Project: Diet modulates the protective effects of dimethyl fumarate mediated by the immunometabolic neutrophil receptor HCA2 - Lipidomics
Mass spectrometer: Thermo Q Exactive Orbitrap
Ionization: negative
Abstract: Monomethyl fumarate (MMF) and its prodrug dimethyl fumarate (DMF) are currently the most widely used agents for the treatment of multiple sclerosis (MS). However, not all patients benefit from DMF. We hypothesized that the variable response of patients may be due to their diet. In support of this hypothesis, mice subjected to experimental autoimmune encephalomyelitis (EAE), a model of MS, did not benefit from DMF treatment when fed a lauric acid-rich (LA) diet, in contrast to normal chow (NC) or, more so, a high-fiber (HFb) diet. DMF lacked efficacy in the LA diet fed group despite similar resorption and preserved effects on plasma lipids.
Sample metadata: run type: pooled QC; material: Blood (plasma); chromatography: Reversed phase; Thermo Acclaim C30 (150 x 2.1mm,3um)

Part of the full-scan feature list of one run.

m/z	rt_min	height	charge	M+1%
894.6638	15.62	3.9e4	1	62
1267.6127	15.62	3.4e4	1	56
1471.5741	15.67	3.4e4	-	-
1496.9250	15.69	1.7e5	1	80
1564.9126	15.69	2.8e4	1	73
864.6168	15.75	3.2e4	1	65
700.6057	15.77	1.5e5	-	-
806.6121	15.77	1.3e5	1	54
727.6248	15.77	1.1e5	1	49
637.5926	15.77	3.3e4	-	-
676.3990	15.77	3.1e4	1	46
874.6002	15.77	2.9e4	-	-
871.6979	15.80	2.1e5	1	59
886.6597	15.80	1.2e5	1	52
833.6798	15.80	1.0e5	1	50
939.6852	15.80	6.0e4	1	51
1036.7578	15.80	5.3e4	1	56
752.5644	15.80	3.6e4	1	49
854.6783	15.82	1.5e5	1	58
782.6118	15.82	1.1e5	1	56
678.6087	15.82	7.4e4	1	39
808.6717	15.82	6.3e4	1	55
632.6025	15.82	4.1e4	1	54
804.5790	15.82	3.4e4	-	-
695.5988	15.82	3.2e4	1	54
850.6002	15.82	2.9e4	1	54
812.6673	15.85	6.0e4	1	51
1007.6723	15.85	3.3e4	1	65
856.6270	15.87	3.3e4	1	46
701.6088	15.92	1.7e5	1	44
816.6171	15.92	7.1e4	1	50
674.5893	15.95	1.8e5	1	49
844.6914	15.99	3.1e5	-	-
890.6974	15.99	2.1e5	1	50
842.6764	15.99	9.8e4	1	59
958.6854	15.99	7.9e4	1	53
880.6688	15.99	5.4e4	1	49
780.5945	15.99	5.1e4	1	50
794.6090	15.99	3.7e4	1	49
1026.6740	15.99	2.9e4	1	47
877.7051	16.02	1.1e5	1	47
652.5908	16.02	5.1e4	1	53
830.6751	16.02	4.4e4	-	-
606.5851	16.02	3.1e4	1	55
984.6652	16.02	2.8e4	-	-
1267.6188	16.05	5.5e4	1	60
1063.6565	16.05	4.9e4	1	50
998.6447	16.05	3.3e4	1	49
1127.5859	16.05	3.0e4	-	-
930.6557	16.05	2.7e4	1	43
1185.6170	16.07	2.8e5	1	58
1321.5909	16.07	1.9e5	1	61
1457.5666	16.07	1.1e5	1	68
1525.5535	16.07	8.9e4	1	70
1199.6317	16.07	6.1e4	1	65
1335.6063	16.07	6.1e4	1	53
1593.5403	16.07	5.8e4	1	73
1403.5930	16.07	5.5e4	1	76
903.6386	16.07	5.4e4	1	49
1131.6439	16.07	5.3e4	1	55
868.6917	16.07	5.2e4	1	68
1471.5811	16.07	4.7e4	1	65
1175.5874	16.07	4.7e4	1	67
1311.5611	16.07	4.6e4	1	56
1134.6171	16.07	4.2e4	1	53
1661.5317	16.07	3.9e4	1	58
1539.5677	16.07	3.8e4	1	76
862.6697	16.07	3.8e4	1	46
1607.5589	16.07	3.6e4	1	57
1338.5796	16.07	3.6e4	1	53
1447.5372	16.07	3.6e4	1	67
512.8013	16.07	3.5e4	-	-
1202.6048	16.07	3.3e4	1	71
1406.5674	16.07	2.8e4	1	68
928.6848	16.07	2.8e4	-	-
1253.6031	16.09	2.2e5	1	63
1389.5779	16.09	1.5e5	1	59
1107.6004	16.09	5.6e4	1	42
1039.6137	16.09	5.4e4	1	55
971.6257	16.09	4.7e4	1	49
1243.5754	16.09	4.2e4	1	74
1379.5486	16.09	4.1e4	1	68
866.6315	16.09	3.9e4	1	55
1066.6294	16.09	3.6e4	1	66
1515.5208	16.09	3.3e4	1	72
1270.5905	16.12	4.1e4	1	58
808.6266	16.23	2.7e5	1	57
876.6159	16.23	6.4e4	1	55
944.6025	16.23	3.6e4	1	59
650.8714	16.23	3.2e4	-	-
1012.5904	16.23	2.9e4	1	59
910.6650	16.25	2.4e5	1	59
859.6643	16.25	2.3e5	1	48
832.6521	16.25	2.2e5	1	55
978.6531	16.25	7.2e4	1	56
856.6933	16.25	3.3e4	-	-
782.6115	16.28	9.7e4	1	51
678.6081	16.28	4.8e4	1	46
886.7042	16.28	3.9e4	1	48
874.7041	16.30	2.8e5	1	54
